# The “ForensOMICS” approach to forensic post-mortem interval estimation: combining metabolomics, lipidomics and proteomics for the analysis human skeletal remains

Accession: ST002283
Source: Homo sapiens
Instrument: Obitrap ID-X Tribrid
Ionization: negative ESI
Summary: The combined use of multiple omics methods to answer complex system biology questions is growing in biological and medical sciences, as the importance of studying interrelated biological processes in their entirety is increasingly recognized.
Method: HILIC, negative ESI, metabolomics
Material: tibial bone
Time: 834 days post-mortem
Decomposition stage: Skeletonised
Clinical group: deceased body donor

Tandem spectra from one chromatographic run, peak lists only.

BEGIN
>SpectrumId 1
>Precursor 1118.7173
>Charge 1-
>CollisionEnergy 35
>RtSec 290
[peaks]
* 123.0144(515)
* 167.2148(547)
* 172.7972(695)
* 260.2338(777)
* 292.7961(633)
* 430.4734(733)
* 995.7995(1000)
* 999.3158(852)
* 1038.7109(952)
END

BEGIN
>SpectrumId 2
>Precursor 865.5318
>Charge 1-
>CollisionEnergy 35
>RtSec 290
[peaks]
* 100.9328(830)
* 113.0305(296)
* 115.9200(596)
* 135.1272(335)
* 158.9745(1000)
* 171.0192(427)
* 197.8386(406)
* 217.0018(397)
* 230.9696(421)
* 299.0440(435)
* 432.9877(458)
END

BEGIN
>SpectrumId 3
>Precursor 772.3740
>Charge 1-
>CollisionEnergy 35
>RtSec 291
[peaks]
* 85.8717(215)
* 100.9329(697)
* 100.9914(256)
* 101.9328(287)
* 115.9202(383)
* 123.1197(365)
* 137.1506(326)
* 137.1564(354)
* 158.9745(1000)
* 189.0253(439)
* 207.1664(393)
* 411.0616(455)
* 595.3821(924)
* 727.4795(871)
* 750.4918(564)
END

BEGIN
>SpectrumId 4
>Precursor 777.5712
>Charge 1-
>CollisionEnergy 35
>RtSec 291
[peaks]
* 91.1003(14)
* 126.0921(24)
* 126.8634(22)
* 130.0863(52)
* 168.1132(67)
* 180.0977(25)
* 186.1231(47)
* 199.1800(40)
* 234.2509(26)
* 391.3294(55)
* 425.2748(36)
* 474.4038(358)
* 492.4147(400)
* 522.4252(177)
* 568.1472(31)
* 687.7345(37)
* 731.5654(1000)
END

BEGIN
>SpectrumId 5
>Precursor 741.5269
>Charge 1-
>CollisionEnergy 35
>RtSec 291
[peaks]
* 120.9406(83)
* 240.7692(169)
* 278.7986(129)
* 404.9952(120)
* 410.0054(146)
* 416.4170(135)
* 448.3880(274)
* 466.4000(391)
* 468.3429(151)
* 611.9124(151)
* 697.0645(128)
* 705.5502(1000)
* 709.5292(152)
* 741.5269(492)
END

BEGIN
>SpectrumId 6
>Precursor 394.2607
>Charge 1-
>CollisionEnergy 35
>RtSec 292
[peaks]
* 66.9838(123)
* 116.0498(1000)
* 137.0047(105)
* 191.9458(178)
END

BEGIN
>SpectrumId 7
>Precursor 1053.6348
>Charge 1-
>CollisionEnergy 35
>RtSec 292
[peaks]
* 125.1514(309)
* 131.8600(318)
* 135.9814(365)
* 283.6876(391)
* 646.3606(546)
* 779.0128(561)
* 1006.8851(655)
* 1017.6563(1000)
END

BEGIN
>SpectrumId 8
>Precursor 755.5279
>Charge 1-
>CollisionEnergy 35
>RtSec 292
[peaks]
* 115.9197(120)
* 123.0479(85)
* 158.9749(114)
* 173.1353(93)
* 186.1241(114)
* 232.1688(116)
* 276.8268(122)
* 303.2545(133)
* 480.9252(131)
* 488.4203(363)
* 490.4274(165)
* 506.4294(419)
* 530.8954(155)
* 536.4404(167)
* 556.2836(121)
* 717.5511(1000)
* 719.5558(319)
* 755.5284(897)
END

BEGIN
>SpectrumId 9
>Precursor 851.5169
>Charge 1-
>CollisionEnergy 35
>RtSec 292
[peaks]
* 94.0872(44)
* 100.9329(669)
* 115.9162(56)
* 115.9199(405)
* 126.9120(67)
* 136.9736(61)
* 158.9744(1000)
* 161.9844(74)
* 333.3822(85)
* 388.1457(83)
* 436.1629(84)
* 704.5334(97)
* 741.5811(104)
END

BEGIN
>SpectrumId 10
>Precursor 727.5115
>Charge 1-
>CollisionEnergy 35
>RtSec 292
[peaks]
* 112.9855(73)
* 116.0716(80)
* 161.9488(34)
* 168.1139(70)
* 186.1248(57)
* 239.1976(35)
* 310.3115(47)
* 379.3339(44)
* 396.1473(37)
* 397.2464(91)
* 462.4077(328)
* 480.4185(365)
* 510.4280(76)
* 691.5402(1000)
* 707.3259(40)
* 722.3077(39)
* 725.4598(34)
* 727.5172(662)
END

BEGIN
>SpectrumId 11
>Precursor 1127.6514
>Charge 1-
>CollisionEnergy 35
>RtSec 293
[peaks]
* 119.9372(90)
* 120.9720(100)
* 131.0771(130)
* 160.8191(138)
* 177.1089(129)
* 199.0863(123)
* 236.9697(130)
* 264.8392(143)
* 405.0719(173)
* 459.2911(177)
* 466.2017(156)
* 590.9101(182)
* 1091.6771(1000)
END

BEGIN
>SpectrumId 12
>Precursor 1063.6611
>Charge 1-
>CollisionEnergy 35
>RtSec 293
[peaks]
* 119.8429(223)
* 137.9787(209)
* 156.0712(242)
* 186.8781(265)
* 208.9066(257)
* 208.9176(309)
* 325.1643(272)
* 556.2218(332)
* 838.4651(335)
* 1017.6458(1000)
END

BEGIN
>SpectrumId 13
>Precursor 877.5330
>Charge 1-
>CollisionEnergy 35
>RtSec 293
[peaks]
* 100.9329(899)
* 101.9329(217)
* 105.9646(118)
* 114.0176(133)
* 115.9200(518)
* 117.9411(133)
* 157.8634(177)
* 158.9743(1000)
* 159.9744(336)
* 185.8769(220)
* 198.1958(184)
* 218.7784(201)
* 230.9655(191)
* 493.3802(220)
* 605.9422(216)
* 623.8116(219)
* 715.1649(240)
END

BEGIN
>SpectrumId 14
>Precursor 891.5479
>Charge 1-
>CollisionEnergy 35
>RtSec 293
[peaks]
* 100.9329(978)
* 102.9725(158)
* 115.9199(692)
* 158.9743(1000)
* 180.2246(229)
* 206.8943(266)
* 347.9733(273)
END

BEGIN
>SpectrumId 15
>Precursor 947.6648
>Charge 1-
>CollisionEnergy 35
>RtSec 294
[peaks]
* 97.9746(477)
* 108.8889(500)
* 167.9044(691)
* 215.1056(804)
* 217.0038(768)
* 250.0329(901)
* 354.2294(983)
* 392.6713(1000)
* 442.4696(985)
* 463.4905(999)
* 494.7488(903)
* 644.5737(979)
* 692.8211(962)
END

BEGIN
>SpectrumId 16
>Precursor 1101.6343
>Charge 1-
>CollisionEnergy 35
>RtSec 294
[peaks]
* 126.9073(101)
* 155.0356(99)
* 155.9810(89)
* 202.0366(113)
* 204.9554(126)
* 209.0911(111)
* 278.7481(112)
* 381.7787(118)
* 426.6850(116)
* 431.3514(131)
* 504.7834(126)
* 536.2480(215)
* 700.1192(128)
* 725.3284(189)
* 793.8949(120)
* 934.3173(143)
* 1021.6305(541)
* 1065.6587(1000)
END

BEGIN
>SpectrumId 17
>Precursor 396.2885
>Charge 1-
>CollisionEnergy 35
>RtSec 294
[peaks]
* 69.8960(65)
* 77.9998(65)
* 116.0498(1000)
* 117.0530(387)
* 120.1021(76)
* 163.0144(65)
* 184.0422(65)
* 222.8342(67)
* 260.8719(233)
* 326.2498(66)
* 333.0718(101)
* 351.0823(99)
* 351.3624(130)
END

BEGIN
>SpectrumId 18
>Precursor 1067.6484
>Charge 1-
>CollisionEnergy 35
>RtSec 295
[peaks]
* 102.1332(115)
* 122.0755(135)
* 205.8303(205)
* 221.2050(222)
* 228.2694(224)
* 425.1141(226)
* 429.9540(253)
* 566.5368(258)
* 589.0547(261)
* 636.1642(255)
* 987.6519(646)
* 1031.6744(1000)
END

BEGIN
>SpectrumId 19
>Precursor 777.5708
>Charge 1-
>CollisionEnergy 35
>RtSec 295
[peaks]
* 111.1161(29)
* 120.8405(22)
* 123.1464(26)
* 130.0862(42)
* 168.1133(64)
* 186.1237(36)
* 335.0291(32)
* 335.1276(42)
* 391.3296(50)
* 474.4037(317)
* 492.4152(305)
* 522.4251(214)
* 550.6390(45)
* 692.5360(184)
* 731.5652(1000)
END

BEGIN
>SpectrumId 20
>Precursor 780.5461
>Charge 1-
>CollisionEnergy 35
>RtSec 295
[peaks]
* 103.0100(206)
* 123.1515(244)
* 125.9157(271)
* 159.1402(284)
* 242.0602(337)
* 247.2706(316)
* 369.6510(395)
* 427.4056(334)
* 534.9240(381)
* 717.5492(951)
* 780.5454(1000)
END

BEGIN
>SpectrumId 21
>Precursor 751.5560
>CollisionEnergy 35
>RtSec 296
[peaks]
* 142.0680(463)
* 183.0506(443)
* 210.1341(452)
* 223.7921(511)
* 226.2024(459)
* 307.9655(495)
* 356.6512(582)
* 363.8116(484)
* 393.2524(450)
* 464.3508(610)
* 545.4746(608)
* 589.6201(635)
* 612.1870(526)
* 705.5527(1000)
* 721.0976(641)
END

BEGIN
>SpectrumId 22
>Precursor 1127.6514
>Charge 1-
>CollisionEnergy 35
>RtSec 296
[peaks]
* 106.0269(261)
* 136.1212(333)
* 152.9966(292)
* 248.1078(351)
* 303.2847(389)
* 307.3186(408)
* 376.1159(383)
* 455.1359(362)
* 537.4267(382)
* 537.5727(404)
* 1047.6554(523)
* 1091.6716(1000)
END

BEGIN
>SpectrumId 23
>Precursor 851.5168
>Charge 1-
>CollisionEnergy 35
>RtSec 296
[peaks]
* 99.0477(45)
* 100.9329(568)
* 115.9201(340)
* 158.9745(1000)
* 161.2022(65)
* 211.1237(74)
* 278.9611(87)
END

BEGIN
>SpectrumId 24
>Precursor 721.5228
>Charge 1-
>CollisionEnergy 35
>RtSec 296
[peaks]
* 92.9162(43)
* 118.0818(38)
* 286.0323(38)
* 344.0756(50)
* 369.7438(42)
* 513.4333(43)
* 523.5258(42)
* 531.4438(123)
* 721.5281(1000)
END

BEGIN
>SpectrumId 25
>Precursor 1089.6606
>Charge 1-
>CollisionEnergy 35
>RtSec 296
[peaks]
* 115.9606(27)
* 123.9033(35)
* 129.9640(31)
* 160.8816(34)
* 160.9391(32)
* 162.0551(43)
* 265.1312(41)
* 554.2405(71)
* 580.0334(48)
* 582.4256(54)
* 697.3303(58)
* 876.5615(70)
* 1043.6543(1000)
END

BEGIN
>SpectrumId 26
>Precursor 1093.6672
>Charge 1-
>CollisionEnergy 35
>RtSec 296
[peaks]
* 113.9131(68)
* 129.0476(75)
* 149.1633(81)
* 226.0941(112)
* 418.2074(144)
* 471.2359(109)
* 525.9525(111)
* 629.4163(120)
* 786.9589(108)
* 813.8154(105)
* 1013.6648(484)
* 1034.9890(161)
* 1057.6885(1000)
END

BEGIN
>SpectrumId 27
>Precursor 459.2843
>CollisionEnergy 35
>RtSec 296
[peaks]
* 73.0579(160)
* 79.1129(155)
* 101.9328(209)
* 153.8683(158)
* 158.9746(198)
* 159.9755(158)
* 177.1907(188)
* 186.9283(1000)
* 197.1848(176)
* 244.8302(177)
* 254.9157(746)
* 322.8439(186)
* 322.9032(209)
END

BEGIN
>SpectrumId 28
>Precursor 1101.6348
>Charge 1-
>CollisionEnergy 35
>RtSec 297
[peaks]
* 124.0929(124)
* 244.9991(178)
* 536.2485(206)
* 537.4218(194)
* 624.3404(172)
* 769.3536(192)
* 1021.6338(300)
* 1065.6594(1000)
END

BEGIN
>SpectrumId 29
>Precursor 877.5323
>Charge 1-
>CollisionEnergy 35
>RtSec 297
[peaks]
* 100.9329(758)
* 105.9137(27)
* 115.9199(449)
* 150.9155(37)
* 158.9744(1000)
* 171.8456(38)
* 388.1007(46)
* 556.2828(47)
* 601.4053(52)
* 701.0589(59)
* 859.5455(54)
END

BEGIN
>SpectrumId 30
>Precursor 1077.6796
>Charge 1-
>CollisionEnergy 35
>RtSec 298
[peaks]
* 128.8722(53)
* 163.9437(67)
* 196.1549(71)
* 211.9639(87)
* 213.1694(73)
* 273.9243(80)
* 298.1543(79)
* 418.2057(140)
* 428.3398(90)
* 550.2632(108)
* 987.6486(521)
* 1031.6730(1000)
END

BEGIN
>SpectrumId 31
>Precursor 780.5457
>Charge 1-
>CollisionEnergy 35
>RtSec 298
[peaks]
* 126.8678(282)
* 146.1139(332)
* 236.2389(388)
* 249.2251(418)
* 717.5494(1000)
* 753.0356(443)
* 780.5465(794)
END

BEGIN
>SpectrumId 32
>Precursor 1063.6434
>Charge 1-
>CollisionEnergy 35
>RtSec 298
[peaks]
* 130.0612(46)
* 189.8673(26)
* 239.1974(26)
* 287.2779(25)
* 332.8427(26)
* 365.1592(45)
* 417.9938(27)
* 425.1792(32)
* 427.8317(30)
* 435.3263(26)
* 556.4093(30)
* 685.4667(78)
* 697.3310(74)
* 752.5959(27)
* 850.5424(51)
* 957.4719(28)
* 1017.6380(1000)
* 1017.7601(38)
END

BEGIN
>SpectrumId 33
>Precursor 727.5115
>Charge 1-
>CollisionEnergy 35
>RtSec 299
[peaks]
* 112.9854(110)
* 116.0715(106)
* 141.0978(69)
* 395.2886(65)
* 458.4528(60)
* 458.9783(65)
* 462.4078(326)
* 480.4187(415)
* 489.7676(76)
* 494.1443(61)
* 510.4260(65)
* 513.3199(76)
* 691.5406(1000)
* 727.5171(634)
END

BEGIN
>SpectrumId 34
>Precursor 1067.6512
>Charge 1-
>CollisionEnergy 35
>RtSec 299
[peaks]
* 159.8191(37)
* 167.2152(39)
* 172.1074(38)
* 217.1672(39)
* 222.0890(40)
* 223.0612(37)
* 265.7779(55)
* 286.7617(47)
* 286.7827(57)
* 341.6992(44)
* 418.2076(128)
* 550.2686(47)
* 602.8806(52)
* 691.3419(74)
* 735.3694(62)
* 869.5361(47)
* 987.6475(310)
* 1031.6747(1000)
END

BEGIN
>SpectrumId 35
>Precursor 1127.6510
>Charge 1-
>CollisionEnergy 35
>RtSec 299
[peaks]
* 163.0008(656)
* 205.9066(828)
* 335.9381(1000)
* 539.9449(997)
* 653.2914(891)
END

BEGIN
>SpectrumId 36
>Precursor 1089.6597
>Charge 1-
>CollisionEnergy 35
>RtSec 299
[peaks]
* 124.8902(25)
* 162.0546(29)
* 201.2113(28)
* 225.1133(37)
* 241.7889(29)
* 259.2680(28)
* 554.2389(65)
* 582.4255(37)
* 601.8402(31)
* 668.9308(29)
* 711.4824(50)
* 817.3734(33)
* 824.3708(30)
* 914.6122(32)
* 950.0019(36)
* 999.6506(30)
* 1043.6547(1000)
* 1061.6183(32)
END

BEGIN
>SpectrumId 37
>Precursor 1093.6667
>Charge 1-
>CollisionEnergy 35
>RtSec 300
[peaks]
* 202.7885(58)
* 237.2619(52)
* 550.2642(93)
* 620.6031(63)
* 691.3475(57)
* 696.9218(61)
* 1013.6651(325)
* 1057.6893(1000)
END

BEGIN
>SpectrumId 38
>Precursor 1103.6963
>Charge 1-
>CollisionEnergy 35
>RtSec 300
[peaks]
* 117.1443(78)
* 125.8276(71)
* 210.8457(99)
* 211.8524(96)
* 312.7445(104)
* 313.9969(120)
* 337.7897(115)
* 456.3720(111)
* 810.9891(117)
* 952.8432(135)
* 1013.6641(440)
* 1057.6906(1000)
* 1065.6711(126)
END

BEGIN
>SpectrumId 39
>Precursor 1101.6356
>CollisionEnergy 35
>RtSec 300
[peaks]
* 125.0642(240)
* 145.1336(295)
* 159.0173(327)
* 252.1669(358)
* 369.9811(394)
* 411.8404(405)
* 545.5802(479)
* 596.6252(347)
* 669.3122(367)
* 726.2850(458)
* 1065.6561(1000)
END

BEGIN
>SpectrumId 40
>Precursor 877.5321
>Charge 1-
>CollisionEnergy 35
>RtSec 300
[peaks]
* 94.8657(38)
* 95.0934(28)
* 99.9533(37)
* 100.1195(38)
* 100.9329(607)
* 115.9200(330)
* 134.1182(51)
* 158.9744(1000)
* 266.1184(56)
* 335.8905(65)
* 363.9861(64)
* 400.0703(74)
* 500.9879(71)
* 559.7805(71)
* 664.0270(65)
* 687.2079(65)
END

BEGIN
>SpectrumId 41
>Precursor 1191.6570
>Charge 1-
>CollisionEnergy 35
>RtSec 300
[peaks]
* 115.9836(445)
* 141.8586(472)
* 155.2035(527)
* 157.1503(490)
* 158.1957(572)
* 158.9743(861)
* 168.9619(508)
* 175.7886(551)
* 178.0239(597)
* 213.1763(544)
* 376.1700(609)
* 527.3596(659)
* 636.1874(737)
* 719.6808(699)
* 740.3876(739)
* 755.1406(776)
* 1031.6749(1000)
END

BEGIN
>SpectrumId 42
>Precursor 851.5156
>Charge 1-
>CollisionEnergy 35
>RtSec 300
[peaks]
* 100.9329(909)
* 115.9199(1000)
* 151.0583(423)
* 158.9746(870)
* 170.9100(438)
* 184.1520(485)
* 564.6970(594)
END

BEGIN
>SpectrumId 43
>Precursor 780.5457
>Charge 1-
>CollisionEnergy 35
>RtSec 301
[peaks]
* 94.9244(347)
* 120.8634(458)
* 153.9121(518)
* 217.0177(635)
* 421.4422(844)
* 461.8130(708)
* 538.8580(718)
* 780.5446(1000)
END

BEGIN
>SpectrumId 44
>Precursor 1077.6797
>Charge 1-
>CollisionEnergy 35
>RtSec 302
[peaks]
* 152.9397(49)
* 153.8251(58)
* 224.0442(54)
* 382.1547(61)
* 418.2080(86)
* 484.5292(58)
* 567.3273(66)
* 589.8116(67)
* 940.7079(63)
* 987.6488(391)
* 1031.6741(1000)
END

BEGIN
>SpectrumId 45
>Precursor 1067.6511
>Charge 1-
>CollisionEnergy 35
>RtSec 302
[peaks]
* 130.8814(33)
* 163.8442(31)
* 198.0314(37)
* 203.0825(37)
* 205.8901(39)
* 214.1183(45)
* 235.9270(37)
* 302.7421(41)
* 418.2071(113)
* 550.2652(54)
* 550.8738(46)
* 735.3716(45)
* 809.2084(42)
* 969.6387(65)
* 987.6487(398)
* 1031.6749(1000)
END

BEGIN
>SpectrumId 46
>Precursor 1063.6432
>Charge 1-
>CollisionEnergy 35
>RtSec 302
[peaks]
* 103.9207(28)
* 113.0743(23)
* 122.0090(26)
* 158.9084(32)
* 173.9892(38)
* 176.1514(32)
* 236.1021(48)
* 265.3001(34)
* 267.1841(42)
* 303.8657(39)
* 413.2948(40)
* 501.8742(49)
* 556.4114(61)
* 685.4692(76)
* 809.7810(44)
* 888.5903(48)
* 979.6254(44)
* 1017.6379(1000)
END

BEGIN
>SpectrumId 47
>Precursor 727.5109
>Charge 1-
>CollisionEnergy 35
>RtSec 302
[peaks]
* 167.8223(443)
* 339.0827(603)
* 451.9856(507)
* 463.5378(509)
* 568.9423(536)
* 579.7693(483)
* 691.5393(1000)
* 727.5186(845)
END

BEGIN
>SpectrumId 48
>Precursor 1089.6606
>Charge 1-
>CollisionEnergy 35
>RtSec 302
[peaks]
* 104.8591(33)
* 115.9602(45)
* 121.8497(41)
* 141.8596(48)
* 148.8954(54)
* 167.9777(53)
* 184.7938(54)
* 199.1737(53)
* 250.0042(66)
* 372.0430(63)
* 382.1989(70)
* 546.0475(64)
* 711.4794(87)
* 776.6144(76)
* 895.3843(69)
* 1043.6562(1000)
END

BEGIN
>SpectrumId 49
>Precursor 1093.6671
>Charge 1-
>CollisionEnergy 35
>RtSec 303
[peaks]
* 109.9227(74)
* 118.0850(69)
* 159.9295(110)
* 219.7543(117)
* 434.1816(133)
* 578.5950(126)
* 680.1906(121)
* 941.5595(135)
* 1013.6644(449)
* 1057.6897(1000)
END

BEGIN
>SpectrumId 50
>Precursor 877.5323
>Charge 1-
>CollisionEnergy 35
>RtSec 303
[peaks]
* 100.8879(64)
* 100.9329(502)
* 106.0315(65)
* 115.9198(483)
* 135.1002(76)
* 135.9854(76)
* 155.8427(93)
* 158.9743(1000)
* 160.1395(82)
* 291.0483(113)
* 338.0053(89)
* 339.9450(105)
* 622.0490(101)
* 688.8238(108)
* 728.8063(111)
* 745.6674(132)
* 831.6514(115)
END

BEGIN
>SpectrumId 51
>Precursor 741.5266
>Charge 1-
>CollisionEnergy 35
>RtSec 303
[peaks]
* 88.0338(25)
* 145.0784(40)
* 153.0536(48)
* 168.1129(56)
* 173.7924(42)
* 462.4046(311)
* 480.4147(324)
* 510.4269(114)
* 590.8939(72)
* 673.1570(63)
* 705.5507(1000)
* 728.0592(60)
* 741.5270(614)
END

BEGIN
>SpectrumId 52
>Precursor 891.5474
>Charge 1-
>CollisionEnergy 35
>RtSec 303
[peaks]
* 100.9329(867)
* 115.9200(306)
* 123.1162(114)
* 131.0146(115)
* 135.0139(116)
* 158.9745(1000)
* 300.8766(163)
* 560.6972(166)
* 663.5327(187)
* 694.0121(167)
END

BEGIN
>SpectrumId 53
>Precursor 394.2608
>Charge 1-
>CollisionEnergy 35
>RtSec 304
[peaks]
* 69.0913(371)
* 74.9171(365)
* 85.0152(322)
* 116.0498(802)
* 151.1962(438)
* 191.9450(1000)
* 211.0636(439)
* 233.8452(420)
* 235.8781(471)
* 313.1759(376)
* 337.4186(378)
END

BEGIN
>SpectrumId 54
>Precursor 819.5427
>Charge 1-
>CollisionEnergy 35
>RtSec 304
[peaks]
* 95.0894(57)
* 100.9334(74)
* 111.9534(75)
* 112.0967(76)
* 112.9848(1000)
* 123.0975(92)
* 195.1770(110)
* 195.9640(117)
* 228.8724(120)
* 239.0532(109)
* 299.2994(126)
* 379.8831(116)
* 648.0537(132)
* 763.9070(122)
END

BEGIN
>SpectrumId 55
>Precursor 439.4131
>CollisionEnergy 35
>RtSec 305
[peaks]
* 118.8758(583)
* 123.0002(611)
* 166.9235(708)
* 174.1091(539)
* 245.9135(538)
* 277.7047(535)
* 323.7240(501)
* 439.4127(1000)
END

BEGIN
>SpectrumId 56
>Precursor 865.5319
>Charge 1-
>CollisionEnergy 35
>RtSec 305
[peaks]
* 90.0235(25)
* 99.9250(40)
* 100.9329(742)
* 115.9199(325)
* 126.9130(32)
* 140.1461(36)
* 158.9744(1000)
* 264.7396(50)
* 551.3893(59)
* 663.3372(54)
* 847.5361(68)
END

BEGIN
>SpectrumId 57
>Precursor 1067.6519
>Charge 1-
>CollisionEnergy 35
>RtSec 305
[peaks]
* 115.0406(59)
* 152.8445(75)
* 200.2484(87)
* 350.1476(79)
* 394.8522(92)
* 421.8991(101)
* 451.2030(90)
* 987.6500(430)
* 1031.6752(1000)
END

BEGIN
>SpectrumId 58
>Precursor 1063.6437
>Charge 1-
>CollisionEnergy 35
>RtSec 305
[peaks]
* 112.1485(99)
* 115.1576(106)
* 118.0074(92)
* 127.8529(130)
* 228.1926(183)
* 309.8783(165)
* 478.8356(155)
* 575.5679(178)
* 1017.6396(1000)
END

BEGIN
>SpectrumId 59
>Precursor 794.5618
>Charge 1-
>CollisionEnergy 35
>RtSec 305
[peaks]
* 90.0167(132)
* 98.9574(136)
* 106.1014(176)
* 108.9279(162)
* 122.0210(171)
* 197.9743(260)
* 709.9152(306)
* 731.5644(672)
* 794.5580(1000)
END

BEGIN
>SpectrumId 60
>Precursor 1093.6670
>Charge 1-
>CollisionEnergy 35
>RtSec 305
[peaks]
* 121.8575(166)
* 134.0310(158)
* 144.8171(177)
* 148.9954(171)
* 621.3915(244)
* 679.6776(235)
* 687.9536(263)
* 1013.6683(342)
* 1057.6917(1000)
END
